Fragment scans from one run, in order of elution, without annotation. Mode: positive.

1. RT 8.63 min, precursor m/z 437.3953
m/z;интенсивность
416.3660;0.054
407.1373;0.123
393.1790;0.052
392.2146;0.044
377.1311;0.057
349.3967;0.065
304.0732;0.185
303.0773;1.000
294.0845;0.085
261.3029;0.094

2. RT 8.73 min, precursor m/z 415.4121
m/z;интенсивность
397.1434;0.115
296.0506;0.058
295.0484;0.274
279.0740;0.047
277.0068;0.070
247.0428;0.081
133.0448;0.149
126.9779;0.067
120.0825;0.053
119.0926;1.000

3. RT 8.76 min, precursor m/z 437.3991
m/z;интенсивность
421.1896;0.329
419.2768;0.332
418.7730;0.154
405.2044;0.159
401.2026;0.148
395.9520;0.146
391.1817;0.145
351.1496;0.159
303.1088;1.000
268.1931;0.152

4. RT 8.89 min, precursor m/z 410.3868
m/z;интенсивность
393.2591;0.099
391.2682;0.051
375.2671;0.045
289.1237;0.280
284.1502;0.218
283.1504;1.000
190.9859;0.049
190.0317;0.675
162.0972;0.333
134.1081;0.079

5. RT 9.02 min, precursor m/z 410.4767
m/z;интенсивность
391.1195;0.020
289.1359;0.137
288.8975;0.122
284.1399;0.198
283.1417;1.000
191.0469;0.087
190.0520;0.565
163.0982;0.036
162.0756;0.342
134.1608;0.097

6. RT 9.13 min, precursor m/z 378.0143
m/z;интенсивность
322.2084;0.046
320.7330;0.068
301.0732;0.040
300.2115;0.049
279.8911;0.057
278.9207;1.000
269.0428;0.300
257.0032;0.137
252.1957;0.048
251.1418;0.222

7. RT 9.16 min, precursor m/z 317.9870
m/z;интенсивность
300.2592;0.357
298.3263;0.627
282.1461;0.403
271.0426;0.412
269.9731;0.668
242.0293;0.271
236.9416;0.382
218.9196;0.312
216.9253;1.000
106.1130;0.449

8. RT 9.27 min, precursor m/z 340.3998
m/z;интенсивность
321.2426;0.193
310.8016;0.120
295.8505;0.143
294.7737;0.188
294.2712;0.107
293.9223;1.000
278.9454;0.326
275.8599;0.170
200.0842;0.120
155.0987;0.104

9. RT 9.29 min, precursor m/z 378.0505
m/z;интенсивность
321.6704;0.075
307.1661;0.056
299.2562;0.061
296.9205;0.065
279.9176;0.135
278.9139;1.000
269.0794;0.214
256.9907;0.163
251.1393;0.260
197.0558;0.060

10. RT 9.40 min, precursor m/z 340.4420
m/z;интенсивность
321.1896;0.068
319.0042;0.052
295.8541;0.080
294.2808;0.093
293.8599;0.450
279.9522;0.060
252.7931;0.047
227.0488;0.047
156.1633;0.064
155.1428;1.000

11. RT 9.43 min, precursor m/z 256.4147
m/z;интенсивность
247.2717;0.281
237.1537;0.778
236.9369;0.424
233.8419;1.000
232.8514;0.324
231.8096;0.322
219.2152;0.459
214.8130;0.246
213.1244;0.488
200.1915;0.236

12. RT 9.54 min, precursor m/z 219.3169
m/z;интенсивность
201.1630;0.101
177.1311;0.162
163.0874;0.176
159.0857;0.073
149.1134;0.050
145.1351;0.058
137.0791;0.379
135.1354;1.000
121.0989;0.228
107.1182;0.204

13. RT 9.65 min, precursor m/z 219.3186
m/z;интенсивность
201.1318;0.105
191.1338;0.063
177.1388;0.182
163.0958;0.200
149.1323;0.080
145.0691;0.077
137.0945;0.322
135.1383;1.000
121.1031;0.263
107.1049;0.235

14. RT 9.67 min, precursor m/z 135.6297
m/z;интенсивность
133.9271;0.090
116.9911;0.190
116.0235;0.409
115.8691;1.000

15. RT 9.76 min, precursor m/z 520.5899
m/z;интенсивность
504.3434;0.045
503.3485;0.272
502.2758;1.000
184.0586;0.224

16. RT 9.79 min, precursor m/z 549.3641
m/z;интенсивность
533.1859;0.122
532.2434;0.158
531.1807;0.177
502.0417;0.122
476.9750;0.150
449.2202;0.287
394.1969;0.304
393.1069;1.000
344.1682;0.210
343.1458;0.997

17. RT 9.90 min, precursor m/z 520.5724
m/z;интенсивность
503.2209;0.242
502.2840;1.000
501.1055;0.067
496.0234;0.131
438.0123;0.068
420.0191;0.071
390.1193;0.083
233.1348;0.067
184.0400;0.270
177.0035;0.156

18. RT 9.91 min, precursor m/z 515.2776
m/z;интенсивность
497.3260;0.047
281.9407;0.027
281.1353;0.137
264.1664;0.147
263.1053;1.000
236.1210;0.033
235.1483;0.324

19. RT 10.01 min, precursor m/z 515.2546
m/z;интенсивность
497.2643;0.048
496.1244;0.043
478.4355;0.046
457.2107;0.038
414.2065;0.044
281.1581;0.100
264.1595;0.110
263.1392;1.000
245.0578;0.046
235.1311;0.392

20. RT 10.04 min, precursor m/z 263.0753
m/z;интенсивность
245.1058;0.419
243.7804;0.271
243.1641;0.250
238.9332;0.468
235.2105;0.376
233.9927;0.255
163.0565;0.572
161.0632;0.608
149.0435;0.404
123.0386;1.000

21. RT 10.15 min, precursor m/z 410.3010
m/z;интенсивность
289.9854;0.054
289.0822;0.312
284.1285;0.232
283.1514;1.000
253.1955;0.072
191.0624;0.108
190.0494;0.777
163.1009;0.047
162.0776;0.379
134.0700;0.116

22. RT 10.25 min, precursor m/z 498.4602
m/z;интенсивность
482.3514;0.064
481.3544;0.356
480.3745;1.000
236.1259;0.132

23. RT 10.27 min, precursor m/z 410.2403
m/z;интенсивность
290.0138;0.033
289.0769;0.189
288.0152;0.032
284.1683;0.188
283.1404;1.000
191.0471;0.047
190.0522;0.678
163.1159;0.032
162.0664;0.380
134.1399;0.089

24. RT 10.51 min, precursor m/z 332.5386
m/z;интенсивность
313.2734;0.212
302.0895;0.037
296.1960;0.046
295.2077;0.074
269.0271;0.070
256.9713;0.041
253.0471;0.059
241.2323;0.129
240.2594;1.000
211.0446;0.051

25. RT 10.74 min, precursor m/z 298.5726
m/z;интенсивность
279.1913;1.000
278.8345;0.176
278.1154;0.229
275.7401;0.159
239.0114;0.162
218.8985;0.205
185.9673;0.281
184.1161;0.226
183.1211;0.152
147.0529;0.156

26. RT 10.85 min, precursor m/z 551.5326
m/z;интенсивность
466.1867;0.386
465.2373;1.000
426.1906;0.211
425.1717;0.934
303.1833;0.219
288.0453;0.151
287.1622;0.344
271.1611;0.142
227.2024;0.153
199.0756;0.256

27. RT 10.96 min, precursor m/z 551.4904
m/z;интенсивность
467.1509;1.000
465.1922;0.493
425.1949;0.749
393.1566;0.439
349.1005;0.255
343.1671;0.212
299.1831;0.258
287.1306;0.287
273.1440;0.208
199.0493;0.169

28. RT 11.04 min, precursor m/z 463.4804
m/z;интенсивность
446.1594;0.110
445.2452;0.112
444.3448;0.079
444.1751;0.073
443.7169;0.127
419.2025;0.079
403.3128;0.086
338.1158;0.105
337.1136;1.000
243.1452;0.078

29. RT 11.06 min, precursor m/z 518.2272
m/z;интенсивность
499.0577;0.260
433.1279;0.214
413.0895;0.643
407.0294;0.250
406.0083;0.695
361.9983;1.000
349.1662;0.299
293.8887;0.331
280.0884;0.325
187.9266;0.227

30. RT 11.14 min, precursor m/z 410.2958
m/z;интенсивность
391.9815;0.033
364.1013;0.087
289.0109;0.198
284.1071;0.228
283.1367;1.000
191.0321;0.058
190.0404;0.623
163.0482;0.043
162.0961;0.337
134.1165;0.054

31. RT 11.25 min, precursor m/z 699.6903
m/z;интенсивность
683.2905;0.057
682.2424;0.396
681.2850;1.000
447.1370;0.042
419.1654;0.124

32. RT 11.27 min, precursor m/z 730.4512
m/z;интенсивность
728.2184;0.145
713.1316;0.358
712.1471;0.744
686.7781;0.116
686.1915;0.109
497.0723;0.119
496.0810;0.508
469.0392;0.133
468.5700;0.116
468.0284;1.000

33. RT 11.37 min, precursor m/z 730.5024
m/z;интенсивность
730.5037;0.304
713.0988;0.210
712.1522;0.626
711.4226;0.243
686.1667;0.296
685.8499;0.215
497.0631;0.348
496.0712;1.000
469.0681;0.484
468.0267;0.935

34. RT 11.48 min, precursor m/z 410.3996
m/z;интенсивность
393.1145;0.024
289.8615;0.024
289.0062;0.179
284.1313;0.184
283.1640;1.000
267.2629;0.037
191.0049;0.042
190.0573;0.539
162.0973;0.260
134.1442;0.071

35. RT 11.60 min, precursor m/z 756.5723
m/z;интенсивность
739.1634;0.458
738.2130;1.000
737.3199;0.030
736.2379;0.063
612.0621;0.025
497.1035;0.029
496.5658;0.025
496.1313;0.074
477.0485;0.066
476.0733;0.157

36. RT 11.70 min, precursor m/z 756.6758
m/z;интенсивность
754.5791;0.040
739.1436;0.408
738.1791;1.000
713.0825;0.037
595.1830;0.072
594.1396;0.229
497.1185;0.031
496.0540;0.086
477.1005;0.083
476.0906;0.239

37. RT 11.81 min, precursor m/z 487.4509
m/z;интенсивность
469.3569;0.319
465.2612;0.491
464.0690;0.338
460.8329;0.329
452.9996;0.568
443.2990;0.385
427.9745;0.459
427.1374;0.373
332.0277;0.334
305.1460;1.000

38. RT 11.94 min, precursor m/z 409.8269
m/z;интенсивность
393.3219;0.072
289.1055;0.172
284.1923;0.156
283.1389;1.000
281.1448;0.124
251.1339;0.057
190.0259;0.522
188.1160;0.085
162.0593;0.257
134.0546;0.063

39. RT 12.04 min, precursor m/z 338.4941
m/z;интенсивность
322.3061;0.190
321.2838;1.000
304.2845;0.223
303.2896;0.875
226.2544;0.077
191.1810;0.084
177.1850;0.101
163.1604;0.104
149.1618;0.103
111.1379;0.108

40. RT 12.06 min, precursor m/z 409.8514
m/z;интенсивность
393.3064;0.122
289.0863;0.112
284.1099;0.186
283.1638;1.000
282.1978;0.085
281.2058;0.145
190.0581;0.409
188.1102;0.064
162.0958;0.236
134.1373;0.100

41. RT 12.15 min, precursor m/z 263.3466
m/z;интенсивность
245.1145;0.179
235.1537;0.195
189.0835;0.098
175.0771;0.229
165.0713;0.081
163.0525;0.146
161.0490;0.321
151.0530;0.081
149.0473;0.260
123.0186;1.000

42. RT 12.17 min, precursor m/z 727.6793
m/z;интенсивность
711.2673;0.099
710.2991;0.413
709.3137;1.000
448.1701;0.060
447.1514;0.150
285.1357;0.039

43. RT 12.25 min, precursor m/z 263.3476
m/z;интенсивность
245.0844;0.262
235.1603;0.172
189.0423;0.064
177.0528;0.068
175.0148;0.226
163.0740;0.198
161.0490;0.229
151.0651;0.084
149.0315;0.294
123.0681;1.000

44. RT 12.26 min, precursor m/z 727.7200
m/z;интенсивность
711.2673;0.116
710.2762;0.372
709.3397;1.000
448.2471;0.047
447.1817;0.131
285.1624;0.022

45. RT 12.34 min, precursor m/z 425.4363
m/z;интенсивность
407.1533;0.490
389.1401;0.223
371.1462;0.217
360.1288;0.324
359.1555;1.000
329.1679;0.575
305.1405;0.302
281.1609;0.694
264.1568;0.205
263.1423;0.883

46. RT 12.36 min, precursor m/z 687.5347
m/z;интенсивность
426.2116;0.205
425.1754;1.000
408.2473;0.065
407.2303;0.165
371.2195;0.076
359.1471;0.141
329.1755;0.068
305.0905;0.128
264.1449;0.136
263.1403;0.801

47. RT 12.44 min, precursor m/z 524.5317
m/z;интенсивность
479.2110;0.088
360.7279;0.138
360.1953;0.305
359.7020;0.439
359.2162;1.000
358.1925;0.068
357.7186;0.105
331.1616;0.102
314.2754;0.201
313.2933;0.984

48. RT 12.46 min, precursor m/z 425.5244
m/z;интенсивность
407.1228;0.683
389.1904;0.258
371.1691;0.381
360.1139;0.222
359.1538;0.986
329.1427;0.570
310.1117;0.347
305.1180;0.577
281.1608;0.945
263.1442;1.000

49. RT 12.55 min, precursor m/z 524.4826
m/z;интенсивность
507.1931;0.151
480.3443;0.237
479.3633;0.640
445.1483;0.162
444.1598;0.599
359.1842;0.235
329.2268;0.202
327.1738;0.353
313.2598;0.302
263.1507;1.000

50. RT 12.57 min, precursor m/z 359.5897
m/z;интенсивность
342.2100;0.238
338.7784;0.238
327.1208;0.804
313.2572;1.000
299.2095;0.342
285.0853;0.250
268.2778;0.228
263.2184;0.223
248.9904;0.353
165.0216;0.207

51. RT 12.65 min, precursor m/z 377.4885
m/z;интенсивность
335.2533;0.088
307.2224;0.228
297.1933;0.177
294.2216;0.193
293.2039;1.000
283.2280;0.121
253.1840;0.267
252.1289;0.088
251.1397;0.402
197.0824;0.088

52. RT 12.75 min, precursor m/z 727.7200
m/z;интенсивность
711.2895;0.100
710.2534;0.423
709.3362;1.000
448.1290;0.051
447.1883;0.182
285.1972;0.028

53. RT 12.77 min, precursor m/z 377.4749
m/z;интенсивность
307.1937;0.166
294.1857;0.174
293.1852;1.000
283.1641;0.129
253.2006;0.181
252.1528;0.129
251.1573;0.488
227.1306;0.122
223.1295;0.111
183.1569;0.136

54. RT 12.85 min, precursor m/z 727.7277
m/z;интенсивность
711.2456;0.083
710.2731;0.411
709.3507;1.000
448.1752;0.068
447.2047;0.153
285.1168;0.030

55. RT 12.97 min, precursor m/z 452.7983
m/z;интенсивность
432.0514;0.192
431.6824;0.221
413.2313;0.691
411.1583;1.000
410.2854;0.248
325.0801;0.572
312.3760;0.898
309.1329;0.816
295.1067;0.338
263.1598;0.621

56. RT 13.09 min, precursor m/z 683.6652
m/z;интенсивность
522.3619;0.054
521.2855;0.217
448.1711;0.044
447.1391;0.241
429.2259;0.020
286.1204;0.152
285.1165;1.000

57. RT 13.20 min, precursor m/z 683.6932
m/z;интенсивность
654.1161;0.048
637.1783;0.036
522.2776;0.063
521.3080;0.279
448.1942;0.041
447.1540;0.207
411.1468;0.044
357.0972;0.046
286.0880;0.135
285.0958;1.000

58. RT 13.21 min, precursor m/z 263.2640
m/z;интенсивность
245.1623;0.185
243.8223;0.129
235.1050;0.125
189.0254;0.059
175.0583;0.271
163.0849;0.146
161.0582;0.245
151.0585;0.076
149.0343;0.250
123.0419;1.000

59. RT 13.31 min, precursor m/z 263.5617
m/z;интенсивность
245.8534;0.113
245.1326;0.235
243.8158;0.208
238.8963;0.117
235.1257;0.247
175.0519;0.222
163.0490;0.184
161.0489;0.272
149.0364;0.233
123.0561;1.000

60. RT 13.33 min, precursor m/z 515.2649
m/z;интенсивность
497.2860;0.151
436.3054;0.117
435.3304;1.000
396.2654;0.117
395.2448;0.402
284.3283;0.214
283.3118;0.263
263.1485;0.116
257.2316;0.217
256.3058;0.190

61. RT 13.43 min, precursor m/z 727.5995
m/z;интенсивность
711.2709;0.103
710.2818;0.386
709.3092;1.000
448.1147;0.039
447.1838;0.180

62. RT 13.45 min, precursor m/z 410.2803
m/z;интенсивность
393.2774;0.080
391.2843;0.116
288.9799;0.176
284.1700;0.209
283.1378;1.000
263.1491;0.155
190.0518;0.637
163.0732;0.057
162.0774;0.333
134.1219;0.096

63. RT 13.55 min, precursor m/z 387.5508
m/z;интенсивность
342.3292;0.188
341.3051;1.000
267.3163;0.068
255.1558;0.063
254.1534;0.162
249.1304;0.042
247.0258;0.053
242.9998;0.051
241.0106;0.103
233.0147;0.042

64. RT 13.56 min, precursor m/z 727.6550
m/z;интенсивность
711.3049;0.091
710.3165;0.374
709.3067;1.000
547.2781;0.028
448.1995;0.057
447.1549;0.144
285.1065;0.037

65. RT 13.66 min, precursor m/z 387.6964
m/z;интенсивность
345.1324;0.029
342.3027;0.210
341.3378;1.000
267.2630;0.062
255.1741;0.034
254.0712;0.145
247.0556;0.073
240.9621;0.131
233.0087;0.030
166.9734;0.031

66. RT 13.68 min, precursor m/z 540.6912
m/z;интенсивность
523.2601;0.085
485.3617;0.070
327.1060;0.075
312.3000;0.241
311.3084;1.000
285.2696;0.077
284.3087;0.381
283.2835;0.390
257.2597;0.240
256.2372;0.872

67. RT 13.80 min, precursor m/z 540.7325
m/z;интенсивность
523.4283;0.119
523.1104;0.183
522.3403;0.089
327.1921;0.223
312.2623;0.219
311.2766;1.000
284.3273;0.261
283.3109;0.206
257.2569;0.142
256.2745;0.740

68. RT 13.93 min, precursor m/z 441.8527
m/z;интенсивность
425.3319;0.374
424.4328;0.277
423.3273;1.000
423.0643;0.435
398.8345;0.277
395.2228;0.442
381.2749;0.447
341.2333;0.350
261.1154;0.373
219.0413;0.289

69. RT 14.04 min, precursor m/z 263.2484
m/z;интенсивность
245.0870;0.155
243.8007;0.194
235.0973;0.164
175.0431;0.322
165.0592;0.130
163.0240;0.215
161.0401;0.236
151.0259;0.164
149.0306;0.300
123.0722;1.000

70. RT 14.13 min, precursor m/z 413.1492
m/z;интенсивность
393.2204;0.033
302.1041;0.126
301.1015;1.000
284.1581;0.119
283.1553;0.083
191.0819;0.062
190.0418;0.100
189.0022;0.163
170.9398;0.150
162.0433;0.031

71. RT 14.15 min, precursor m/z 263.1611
m/z;интенсивность
245.7826;0.142
245.1399;0.236
243.7811;0.229
189.0717;0.144
175.0280;0.366
163.0561;0.146
161.0479;0.252
151.1228;0.106
149.0622;0.236
123.0586;1.000

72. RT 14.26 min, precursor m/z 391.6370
m/z;интенсивность
279.0535;0.266
278.6928;0.038
278.3159;0.036
268.1661;0.050
267.1100;0.046
260.7369;0.025
260.1694;0.038
166.9868;0.275
149.9972;0.059
148.9991;1.000

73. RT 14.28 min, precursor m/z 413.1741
m/z;интенсивность
302.1145;0.210
301.0858;0.974
290.1256;0.259
289.0341;0.141
284.1782;1.000
283.1642;0.506
191.0631;0.396
190.0569;0.397
188.9604;0.168
162.0360;0.162

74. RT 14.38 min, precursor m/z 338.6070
m/z;интенсивность
322.2658;0.155
321.2812;0.913
304.2765;0.318
303.2889;1.000
282.2873;0.070
226.1669;0.080
205.1797;0.081
163.1437;0.086
149.1285;0.148
135.1562;0.142

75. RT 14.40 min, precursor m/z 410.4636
m/z;интенсивность
363.3155;0.037
289.9835;0.031
289.0981;0.245
284.1413;0.229
283.1295;1.000
191.0781;0.081
190.0465;0.789
163.1079;0.043
162.0921;0.328
134.1561;0.122

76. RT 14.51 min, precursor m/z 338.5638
m/z;интенсивность
321.3000;1.000
304.2414;0.120
303.3246;0.893
240.1885;0.105
238.9986;0.102
233.1182;0.111
219.1095;0.116
153.1900;0.103
149.1571;0.148
109.1124;0.170

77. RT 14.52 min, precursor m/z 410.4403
m/z;интенсивность
289.0587;0.245
284.1351;0.166
283.1396;1.000
191.0284;0.052
190.0486;0.578
163.1314;0.040
162.0630;0.293
134.0938;0.110

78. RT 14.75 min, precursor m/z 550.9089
m/z;интенсивность
535.3642;1.000
531.3991;0.118
507.2254;0.223
467.0758;0.114
465.1714;0.241
463.4029;0.307
393.1263;0.286
343.1442;0.210
299.3410;0.529
296.3363;0.189

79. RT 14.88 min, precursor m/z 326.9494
m/z;интенсивность
306.1101;0.049
295.0955;0.079
292.1781;0.077
286.2097;0.054
231.0405;0.140
230.0525;0.120
199.0003;0.196
186.2229;1.000
184.1642;0.079
159.0325;0.064

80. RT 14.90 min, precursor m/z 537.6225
m/z;интенсивность
521.3083;0.063
497.2948;0.287
492.3158;0.049
491.3168;0.123
457.2867;0.049
369.7395;0.054
256.0997;0.181
255.1172;1.000
213.0933;0.075
197.0985;0.109

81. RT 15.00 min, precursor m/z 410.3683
m/z;интенсивность
391.3407;0.034
289.0875;0.204
288.1423;0.022
284.1467;0.201
283.1618;1.000
191.0795;0.067
190.0507;0.506
163.0841;0.041
162.0790;0.258
134.1368;0.072

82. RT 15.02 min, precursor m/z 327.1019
m/z;интенсивность
295.1394;0.089
293.1231;0.091
284.2425;0.082
231.0879;0.166
230.1357;0.075
199.0198;0.149
191.0817;0.059
187.1689;0.138
186.2159;1.000
131.0932;0.066

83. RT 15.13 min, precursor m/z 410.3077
m/z;интенсивность
391.1768;0.039
379.3029;0.044
290.0679;0.031
289.0980;0.262
284.1328;0.179
283.1531;1.000
191.0323;0.067
190.0624;0.583
162.0857;0.333
134.1063;0.079

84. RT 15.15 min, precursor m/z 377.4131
m/z;интенсивность
307.2126;0.212
297.2406;0.159
294.1972;0.153
293.1872;1.000
283.2260;0.155
269.1737;0.116
253.1590;0.226
252.1634;0.133
251.1472;0.452
183.0963;0.126

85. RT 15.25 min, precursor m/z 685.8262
m/z;интенсивность
683.3719;0.416
681.9907;0.399
681.4619;0.366
669.4642;0.356
641.2719;0.577
602.2723;0.823
563.4592;0.516
515.2634;0.626
429.0241;1.000
310.2096;0.546

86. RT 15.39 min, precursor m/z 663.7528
m/z;интенсивность
609.3110;0.062
608.2978;0.298
607.3123;1.000
553.3914;0.028
553.2178;0.042
552.2738;0.328
551.2943;0.790
497.2968;0.042
496.2438;0.205
495.2567;0.252

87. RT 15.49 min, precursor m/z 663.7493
m/z;интенсивность
608.2990;0.270
607.3422;1.000
553.2963;0.058
552.2751;0.390
551.7951;0.023
551.2927;0.899
549.3630;0.031
497.2939;0.046
496.2902;0.185
495.2731;0.297

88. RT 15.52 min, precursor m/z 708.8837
m/z;интенсивность
665.3083;0.027
664.3504;0.332
663.4241;1.000
641.6089;0.023
609.4403;0.024
608.3349;0.198
607.3257;0.336
552.3270;0.036
551.3140;0.034

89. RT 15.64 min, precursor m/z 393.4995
m/z;интенсивность
375.2707;0.355
335.3397;0.158
309.1633;0.205
269.1554;0.430
268.1429;1.000
267.1532;0.235
251.1712;0.165
245.1064;0.110
211.1150;0.112
150.0601;0.128

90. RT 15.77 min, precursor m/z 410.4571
m/z;интенсивность
391.3369;0.027
363.2391;0.025
289.0912;0.220
284.1418;0.214
283.1371;1.000
191.1329;0.050
190.0568;0.645
163.0930;0.048
162.1024;0.308
134.0687;0.058

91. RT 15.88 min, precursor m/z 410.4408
m/z;интенсивность
392.2058;0.050
391.2535;0.045
289.0886;0.203
284.1099;0.259
283.1518;1.000
191.0824;0.061
190.0614;0.702
163.1338;0.044
162.0886;0.307
134.1277;0.095

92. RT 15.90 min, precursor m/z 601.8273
m/z;интенсивность
600.1326;0.162
583.4531;0.165
583.2991;0.193
561.2789;0.223
557.3445;0.442
545.4005;0.335
459.3235;0.351
375.2213;0.197
349.1668;1.000
283.2615;0.194

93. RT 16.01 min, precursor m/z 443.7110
m/z;интенсивность
427.2807;0.320
425.2483;0.483
424.3087;0.228
401.2869;0.297
399.2924;0.225
387.2657;0.225
337.1375;0.300
329.2018;0.313
315.1738;0.340
261.1298;1.000

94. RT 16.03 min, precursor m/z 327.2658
m/z;интенсивность
313.0969;0.109
299.0845;0.088
295.0720;0.157
231.0617;0.231
230.0357;0.086
199.0672;0.241
191.1192;0.088
187.1314;0.122
186.1988;1.000
131.0586;0.058

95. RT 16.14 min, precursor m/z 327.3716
m/z;интенсивность
293.1442;0.224
285.0810;0.189
284.3120;0.233
267.1777;0.224
265.1587;0.417
231.0618;0.633
199.0077;1.000
187.2233;0.520
158.9808;0.203
131.1114;0.205

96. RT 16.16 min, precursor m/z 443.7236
m/z;интенсивность
427.3217;0.139
425.2339;0.284
399.1589;0.161
385.2462;0.214
351.1112;0.120
327.1679;0.106
315.0948;0.118
262.1143;0.142
261.1059;1.000
183.0845;0.124

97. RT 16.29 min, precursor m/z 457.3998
m/z;интенсивность
409.2398;0.407
337.1178;0.397
330.1797;0.904
329.6971;0.478
329.1761;1.000
328.1962;0.688
327.6763;0.495
301.0856;0.417
280.1200;0.455
261.1574;0.479

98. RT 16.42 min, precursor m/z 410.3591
m/z;интенсивность
363.1931;0.026
289.9947;0.037
289.0657;0.237
284.1420;0.198
283.1714;1.000
191.0591;0.079
190.0536;0.589
163.1040;0.024
162.0883;0.302
134.1599;0.124

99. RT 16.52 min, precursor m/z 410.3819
m/z;интенсивность
363.2343;0.040
290.0144;0.038
289.1223;0.223
288.1150;0.031
284.1547;0.227
283.1714;1.000
191.0608;0.088
190.0374;0.553
162.0946;0.290
134.1116;0.092

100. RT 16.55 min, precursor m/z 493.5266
m/z;интенсивность
476.3690;0.046
475.0846;0.043
474.4125;0.091
473.8327;0.045
471.7823;0.043
471.3293;0.049
447.2656;0.140
382.1724;0.209
381.1945;1.000
269.0592;0.087

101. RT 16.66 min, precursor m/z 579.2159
m/z;интенсивность
577.5049;0.857
535.1666;0.578
521.3071;0.438
493.1696;0.673
480.2853;0.334
467.1574;1.000
449.0951;0.386
409.1155;0.406
405.1508;0.587
265.2367;0.968

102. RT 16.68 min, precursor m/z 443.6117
m/z;интенсивность
427.2686;0.180
425.2097;0.374
403.1558;0.230
401.7115;0.137
385.0533;0.140
368.2599;0.154
337.1205;0.196
330.2346;0.164
262.1227;0.186
261.1075;1.000

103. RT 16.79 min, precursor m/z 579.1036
m/z;интенсивность
577.5283;0.327
577.2912;1.000
560.3214;0.369
533.3478;0.312
532.2018;0.337
467.1501;0.357
405.2283;0.630
391.2947;0.380
265.2051;0.516
241.1714;0.349

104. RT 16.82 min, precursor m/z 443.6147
m/z;интенсивность
425.2748;0.178
399.1519;0.201
397.1934;0.290
387.1701;0.256
385.2253;0.158
337.1083;0.192
328.1203;0.143
263.2120;0.146
261.0984;1.000
259.1391;0.140

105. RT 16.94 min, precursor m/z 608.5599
m/z;интенсивность
592.6155;0.546
565.3029;0.510
564.2405;0.413
455.2406;0.332
439.0531;0.450
431.0218;0.295
329.8659;0.425
276.8633;0.313
268.9246;1.000
200.2091;0.368

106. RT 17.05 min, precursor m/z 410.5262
m/z;интенсивность
290.0029;0.027
289.0865;0.255
284.1462;0.289
283.1350;1.000
191.0791;0.079
190.0387;0.667
163.1120;0.049
162.0935;0.310
135.1217;0.027
134.1116;0.091

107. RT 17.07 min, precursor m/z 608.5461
m/z;интенсивность
590.8833;0.120
590.3540;0.135
589.4254;0.238
575.4357;0.122
551.2766;0.149
465.4594;0.111
358.2841;0.106
355.0113;1.000
284.9050;0.106
268.9255;0.257

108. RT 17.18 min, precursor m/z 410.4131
m/z;интенсивность
289.0016;0.203
288.7141;0.064
284.1479;0.209
283.1487;1.000
195.1015;0.033
191.0679;0.062
190.0653;0.520
163.1409;0.038
162.1224;0.291
134.1347;0.084

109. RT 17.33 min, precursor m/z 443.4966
m/z;интенсивность
424.2357;0.189
399.2097;0.193
393.7538;0.195
387.1371;0.227
337.0818;0.191
331.8351;0.154
329.2327;0.276
306.8414;0.210
271.2019;0.148
261.0751;1.000

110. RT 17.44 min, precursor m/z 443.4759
m/z;интенсивность
427.2738;0.209
425.2364;0.196
400.8516;0.188
398.3039;0.266
357.2567;0.182
337.1230;0.192
329.2444;0.294
315.2484;0.232
306.8572;0.204
261.1038;1.000

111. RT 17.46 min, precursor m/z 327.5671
m/z;интенсивность
306.1827;0.078
299.1168;0.102
295.0930;0.277
265.0995;0.145
231.0293;0.254
199.0000;0.234
191.0348;0.111
187.1891;0.097
186.2015;1.000
158.9322;0.073

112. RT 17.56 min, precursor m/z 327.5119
m/z;интенсивность
299.1746;0.207
295.1065;0.183
293.2221;0.161
286.1156;0.152
265.0432;0.196
252.1055;0.143
231.0682;0.322
199.9926;0.142
199.0514;0.275
186.2409;1.000

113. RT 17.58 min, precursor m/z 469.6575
m/z;интенсивность
428.2682;0.338
421.3019;0.295
407.2728;0.287
406.2613;0.348
341.1758;0.383
339.1414;1.000
337.1111;0.466
328.1719;0.418
327.1888;0.348
300.2658;0.460

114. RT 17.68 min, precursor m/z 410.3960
m/z;интенсивность
289.0317;0.237
288.6873;0.078
288.0241;0.031
284.1406;0.205
283.1390;1.000
191.0670;0.091
190.0741;0.608
163.0634;0.042
162.1192;0.359
134.0801;0.086

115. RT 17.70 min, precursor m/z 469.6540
m/z;интенсивность
434.7509;0.473
426.3114;0.297
341.2357;0.363
339.1747;1.000
337.1636;0.427
335.1252;0.325
328.2530;0.388
327.1519;0.311
300.7234;0.322
300.1753;0.342

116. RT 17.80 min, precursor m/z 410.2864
m/z;интенсивность
393.2995;0.029
289.0515;0.180
287.1500;0.033
284.1350;0.122
283.1261;1.000
191.0346;0.051
190.0603;0.570
163.0810;0.038
162.1103;0.284
134.1376;0.085

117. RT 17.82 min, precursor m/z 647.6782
m/z;интенсивность
592.2957;0.197
591.3348;0.401
442.2484;0.239
441.2609;1.000
386.2261;0.095
385.2193;0.247
347.1456;0.138
329.1882;0.147
291.1080;0.135
235.0379;0.120

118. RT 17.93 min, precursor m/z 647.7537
m/z;интенсивность
592.3015;0.178
591.3120;0.366
442.2524;0.348
441.2484;1.000
386.2355;0.098
385.1841;0.350
347.1605;0.141
329.2326;0.114
291.1101;0.126
235.0268;0.097

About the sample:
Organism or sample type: Fungi
MS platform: amaZon X
Preparation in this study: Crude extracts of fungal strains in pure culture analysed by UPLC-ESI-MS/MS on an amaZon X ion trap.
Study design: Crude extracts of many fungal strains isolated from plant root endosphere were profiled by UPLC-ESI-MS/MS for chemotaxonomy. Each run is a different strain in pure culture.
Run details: material: crude extract of pure fungal culture; setting: root endosphere isolate; method: UPLC-ESI-MS/MS, amaZon X
Project: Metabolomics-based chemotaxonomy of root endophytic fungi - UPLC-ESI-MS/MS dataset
